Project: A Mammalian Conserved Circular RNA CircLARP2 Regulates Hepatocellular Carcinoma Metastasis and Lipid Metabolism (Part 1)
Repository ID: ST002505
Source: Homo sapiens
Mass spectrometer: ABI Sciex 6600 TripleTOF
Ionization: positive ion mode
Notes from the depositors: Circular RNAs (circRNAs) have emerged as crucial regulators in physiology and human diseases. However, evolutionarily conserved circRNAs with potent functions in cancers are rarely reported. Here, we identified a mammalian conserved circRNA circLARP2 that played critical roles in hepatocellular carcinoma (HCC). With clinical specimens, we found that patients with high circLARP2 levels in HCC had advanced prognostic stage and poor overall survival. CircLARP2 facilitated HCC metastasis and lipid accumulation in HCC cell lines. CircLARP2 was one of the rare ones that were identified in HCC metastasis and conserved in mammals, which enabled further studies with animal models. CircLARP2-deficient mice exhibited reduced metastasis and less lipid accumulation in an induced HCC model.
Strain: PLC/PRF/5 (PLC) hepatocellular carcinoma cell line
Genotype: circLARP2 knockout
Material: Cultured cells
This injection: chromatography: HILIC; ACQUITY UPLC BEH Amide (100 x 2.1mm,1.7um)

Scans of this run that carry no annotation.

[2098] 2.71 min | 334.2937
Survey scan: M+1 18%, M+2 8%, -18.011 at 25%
mass/charge,Abundance
132.109,100
194.136,50
290.254,50
316.275,50
334.291,100

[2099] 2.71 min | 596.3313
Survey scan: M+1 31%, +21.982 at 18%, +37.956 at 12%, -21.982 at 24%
mass/charge,Abundance
86.096,4
104.104,2
125.005,4
184.074,100
268.098,2
413.296,2
537.253,4
596.334,11

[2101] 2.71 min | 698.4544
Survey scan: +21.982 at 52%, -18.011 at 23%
mass/charge,Abundance
86.095,20
184.073,100
537.334,40
578.343,20
621.412,20
639.363,60
639.441,40
639.495,20
649.430,60
664.416,40
664.456,100
664.478,40

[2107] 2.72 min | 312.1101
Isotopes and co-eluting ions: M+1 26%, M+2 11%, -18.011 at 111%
mass/charge,Abundance
136.066,100

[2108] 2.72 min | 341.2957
mass/charge,Abundance
114.061,24
114.072,24
167.085,8
212.138,8
268.176,8
268.192,16
268.208,24
284.237,8
341.292,100

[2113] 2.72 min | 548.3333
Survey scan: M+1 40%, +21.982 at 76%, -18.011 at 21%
mass/charge,Abundance
104.107,24
184.070,100
341.299,12
416.126,12
505.203,12
530.369,12
548.334,37

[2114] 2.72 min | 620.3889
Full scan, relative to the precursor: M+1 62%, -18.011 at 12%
mass/charge,Abundance
103.076,20
184.070,100
479.371,20
620.382,60

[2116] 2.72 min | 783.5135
mass/charge,Abundance
146.977,11
184.067,22
600.506,22
664.444,11
666.460,11
666.499,22
723.501,11
723.546,22
724.480,44
724.529,22
724.544,11
725.555,100
729.527,11
729.591,11
729.614,11
781.119,11
781.147,11

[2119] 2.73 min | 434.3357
mass/charge,Abundance
80.946,50
86.097,100
114.066,50
124.992,50
136.061,50
166.058,50
184.074,100
184.089,50

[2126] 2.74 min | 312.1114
mass/charge,Abundance
86.071,36
92.020,12
111.042,12
113.040,12
114.064,90
136.041,12
136.062,100

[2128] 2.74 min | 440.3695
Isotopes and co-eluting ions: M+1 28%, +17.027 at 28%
mass/charge,Abundance
60.080,33
85.026,100
114.063,33
184.074,67
327.117,33
381.301,33
440.367,100

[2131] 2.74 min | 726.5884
mass/charge,Abundance
86.093,4
87.105,4
542.479,6
543.494,19
665.425,4
666.440,6
666.477,12
666.517,4
667.486,100
724.305,4

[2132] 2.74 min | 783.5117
mass/charge,Abundance
146.978,5
184.074,9
542.472,5
543.503,5
600.498,9
664.447,5
666.444,9
666.462,9
666.498,14
667.467,5
667.500,5
723.273,5
723.503,5
723.530,9
723.553,5
724.464,9
724.494,14
725.546,100
726.500,9
726.530,23
726.583,9
783.512,62

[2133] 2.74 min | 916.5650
mass/charge,Abundance
133.081,11
177.093,6
177.108,6
201.108,6
221.130,6
265.165,11
309.180,6
725.520,6
783.563,11
784.488,6
803.509,6
899.518,23
899.556,28
899.619,11
913.658,6
916.579,100

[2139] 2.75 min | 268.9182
mass/charge,Abundance
57.034,3
136.062,100
137.064,98

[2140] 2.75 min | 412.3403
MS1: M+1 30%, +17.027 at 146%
mass/charge,Abundance
57.032,20
60.079,20
85.022,40
85.035,40
136.057,80
136.072,20
137.056,60
144.100,20
184.074,20
412.336,100

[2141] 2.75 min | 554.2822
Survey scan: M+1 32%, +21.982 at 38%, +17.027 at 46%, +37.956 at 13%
mass/charge,Abundance
72.081,15
91.050,15
413.232,15
413.272,100
413.295,15
554.285,15

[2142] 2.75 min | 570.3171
mass/charge,Abundance
86.092,25
104.104,25
104.113,25
133.089,50
146.970,25
177.108,50
184.072,100
268.091,25
371.211,50
371.224,25
371.243,50
387.226,25
502.313,25
511.227,25
552.338,50

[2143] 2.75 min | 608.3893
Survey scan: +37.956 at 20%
mass/charge,Abundance
60.079,7
184.078,100
591.333,7
608.382,52

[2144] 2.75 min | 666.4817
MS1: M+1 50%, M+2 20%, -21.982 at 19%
mass/charge,Abundance
184.066,13
542.459,38
542.495,63
542.521,25
666.480,100

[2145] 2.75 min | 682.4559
mass/charge,Abundance
162.945,67
184.072,67
268.109,67
558.448,100
558.475,67
616.405,33
666.484,33

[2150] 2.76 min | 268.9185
mass/charge,Abundance
57.034,3
85.026,2
136.061,88
137.064,100

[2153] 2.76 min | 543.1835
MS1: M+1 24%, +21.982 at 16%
mass/charge,Abundance
85.025,20
136.064,100
184.072,20
276.092,40
390.111,20
400.318,40
400.352,40
408.093,20
408.127,100
484.260,20

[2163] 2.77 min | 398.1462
mass/charge,Abundance
60.082,7
85.028,100
86.069,4
97.033,4
97.102,4
114.064,26
115.042,4
121.102,4
136.059,50
137.132,4
144.101,4
153.132,4
219.206,6
237.217,6
241.144,4
268.268,4
268.277,4
269.162,4
339.249,6
398.142,4

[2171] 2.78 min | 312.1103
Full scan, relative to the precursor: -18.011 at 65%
mass/charge,Abundance
88.072,4
99.025,4
136.058,100
141.034,4
159.041,4
268.093,4

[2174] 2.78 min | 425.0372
mass/charge,Abundance
60.082,33
69.068,33
85.025,100
86.023,67
97.021,33
133.086,33
136.051,67
136.069,67
137.069,33
312.078,33
312.100,67
312.128,33

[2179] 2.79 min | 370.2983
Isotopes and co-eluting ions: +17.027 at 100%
mass/charge,Abundance
55.054,8
60.079,8
85.025,100
109.098,8
114.066,40
119.037,8
191.180,16
209.185,8
312.093,8

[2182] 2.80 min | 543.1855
mass/charge,Abundance
85.026,2
97.024,2
133.079,2
136.061,81
137.059,2
184.068,7
255.060,2
276.081,5
276.099,5
294.099,2
349.145,2
350.107,2
350.128,7
360.100,2
390.088,2
390.127,14
390.147,5
407.131,7
408.136,100
426.335,5
426.350,12
543.190,10

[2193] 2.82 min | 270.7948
mass/charge,Abundance
55.017,6
99.030,6
130.056,6
136.064,100
137.062,84
138.053,18
138.065,24
139.057,12
139.069,6
140.058,6

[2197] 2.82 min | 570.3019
mass/charge,Abundance
58.065,3
86.092,5
89.059,11
104.103,5
104.110,11
105.100,3
125.002,5
133.091,5
136.054,3
177.108,5
184.070,100
222.091,8
267.084,5
268.105,5
327.086,5
327.107,11
340.116,13
371.222,5
371.227,8
371.238,8
440.196,5
552.339,11

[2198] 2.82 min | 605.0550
mass/charge,Abundance
184.066,100

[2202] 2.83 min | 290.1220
mass/charge,Abundance
57.035,2
61.029,2
73.026,3
85.026,2
98.057,3
124.078,2
125.069,2
136.062,100
154.084,2
164.079,2
226.094,2
226.100,3
242.236,2
244.118,58
290.119,4

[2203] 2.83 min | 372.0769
mass/charge,Abundance
60.083,13
85.028,100
112.053,8
136.062,44
144.105,4
191.017,5
211.208,4
313.233,7

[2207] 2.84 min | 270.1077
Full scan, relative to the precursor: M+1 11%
mass/charge,Abundance
69.036,2
136.062,100
137.064,39
138.066,27

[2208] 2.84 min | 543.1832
mass/charge,Abundance
136.061,99
137.066,3
184.070,3
276.092,7
294.103,3
350.112,3
360.111,7
390.127,11
407.128,3
408.127,100
543.186,5

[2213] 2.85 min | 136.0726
mass/charge,Abundance
55.030,3
65.009,5
67.029,11
82.044,3
92.024,35
94.043,11
109.049,3
119.040,100

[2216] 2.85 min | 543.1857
mass/charge,Abundance
104.107,3
136.061,100
137.059,3
184.072,9
276.097,7
276.113,3
350.128,7
360.103,4
360.119,4
390.122,11
406.862,3
407.148,5
408.135,94
508.376,4
543.183,4

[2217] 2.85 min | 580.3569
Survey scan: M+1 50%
mass/charge,Abundance
60.080,3
80.948,3
86.101,3
89.055,3
96.912,3
104.104,12
112.889,3
114.890,3
133.094,3
136.056,3
184.074,100
562.408,3

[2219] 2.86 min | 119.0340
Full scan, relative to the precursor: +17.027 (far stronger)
mass/charge,Abundance
40.017,33
43.017,33
65.012,100
67.032,67
91.062,67
92.022,67
92.027,67
119.034,100

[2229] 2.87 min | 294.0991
mass/charge,Abundance
73.026,3
99.018,3
99.026,6
112.041,3
113.040,9
119.043,3
136.069,100
137.058,3
137.069,3
159.055,3
162.070,3
162.082,6
294.101,3

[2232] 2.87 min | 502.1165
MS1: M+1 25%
mass/charge,Abundance
69.032,10
97.038,10
105.070,10
136.058,100
137.054,10
137.071,10
264.271,10
361.250,10
361.275,20
443.235,10

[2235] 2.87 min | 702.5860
mass/charge,Abundance
184.072,100
185.078,14
684.560,3

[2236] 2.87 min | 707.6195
mass/charge,Abundance
86.095,6
184.078,100
185.071,27
186.083,12
187.076,3
702.541,3
702.567,3

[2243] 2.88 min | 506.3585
mass/charge,Abundance
60.079,5
86.096,9
104.101,14
124.999,5
180.132,5
181.025,5
184.067,14
184.078,5
240.097,9
240.111,5
313.276,5
496.304,5
496.332,5
504.786,5
506.366,100

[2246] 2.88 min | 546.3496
mass/charge,Abundance
104.106,21
136.056,4
184.074,100
185.063,4
185.080,4
256.834,4
262.242,4
504.328,4
504.363,4
522.326,4
522.348,8
522.386,8
528.116,4
528.361,8
528.532,4

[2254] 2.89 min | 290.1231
mass/charge,Abundance
86.060,3
96.078,3
98.060,7
100.076,3
112.074,3
124.067,3
124.078,7
125.069,3
126.050,3
126.071,3
138.063,3
152.069,3
156.065,3
164.072,3
166.085,3
170.091,5
206.091,5
212.083,3
224.085,3
224.099,3
226.108,7
244.123,100

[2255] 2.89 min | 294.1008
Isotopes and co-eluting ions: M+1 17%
mass/charge,Abundance
99.028,4
113.038,5
136.064,100
141.034,4
162.086,4
178.086,4

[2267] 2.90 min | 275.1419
mass/charge,Abundance
55.053,67
70.060,33
73.007,33
74.008,67
84.047,67
87.022,33
87.031,33
95.088,67
96.045,33
98.910,33
114.130,67
116.016,67
116.046,33
126.126,33
138.121,33
155.091,33
172.113,100
172.130,67
172.143,33

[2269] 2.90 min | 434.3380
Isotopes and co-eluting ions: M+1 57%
mass/charge,Abundance
60.083,7
71.074,1
83.085,1
86.099,21
97.105,3
98.983,1
104.110,1
125.000,17
136.059,1
138.905,1
166.060,3
184.070,15
434.337,100

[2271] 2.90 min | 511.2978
mass/charge,Abundance
81.067,15
87.039,15
98.981,15
104.101,15
105.110,15
155.017,15
173.018,15
184.074,30
247.054,15
339.290,100
475.305,15
493.328,15

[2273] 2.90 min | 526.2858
mass/charge,Abundance
105.110,27
133.084,27
136.059,27
136.066,13
184.063,27
184.080,40
185.074,13
292.763,13
327.208,13
354.276,13
385.244,27
385.268,100
385.290,40
508.356,13
520.515,13

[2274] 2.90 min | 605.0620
mass/charge,Abundance
136.059,100
184.070,100

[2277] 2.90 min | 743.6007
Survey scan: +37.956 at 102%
mass/charge,Abundance
184.066,100
560.453,35
684.453,35
684.478,35
715.570,18
715.596,18
725.535,18
743.595,53

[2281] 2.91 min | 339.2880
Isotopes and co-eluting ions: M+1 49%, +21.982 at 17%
mass/charge,Abundance
41.040,33
55.054,67
57.037,33
57.069,33
67.056,33
69.072,67
81.068,67
83.087,67
93.061,33
95.089,67
97.062,33
97.096,33
106.085,33
107.079,33
109.104,100
112.043,67
120.080,33
121.106,33
149.134,33
190.065,67
208.066,33
339.285,67

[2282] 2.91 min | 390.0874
mass/charge,Abundance
97.024,9
111.042,9
136.062,100
176.992,9
219.012,9
258.049,9
270.170,9

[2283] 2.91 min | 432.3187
mass/charge,Abundance
60.080,33
71.071,33
82.944,33
86.096,67
89.052,33
119.089,33
124.997,33
133.083,33
136.066,33
166.062,33
184.072,100
198.855,33

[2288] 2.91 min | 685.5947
mass/charge,Abundance
86.097,2
104.103,2
184.072,100
264.264,4
502.484,8
502.509,4
626.480,8
626.522,7
683.416,2

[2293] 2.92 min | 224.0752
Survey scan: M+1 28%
mass/charge,Abundance
55.016,7
72.057,14
92.051,7
110.016,7
110.030,7
119.035,7
122.028,14
147.033,7
152.073,7
164.058,100
165.064,7
171.071,7
192.058,21

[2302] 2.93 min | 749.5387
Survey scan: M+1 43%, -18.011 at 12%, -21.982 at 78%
mass/charge,Abundance
184.074,100
685.563,4
703.580,64
749.535,3

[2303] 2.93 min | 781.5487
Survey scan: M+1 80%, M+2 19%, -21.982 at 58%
mass/charge,Abundance
184.068,7
184.074,3
202.984,3
261.237,3
262.046,100
263.051,3
723.512,3
749.562,3
781.543,29
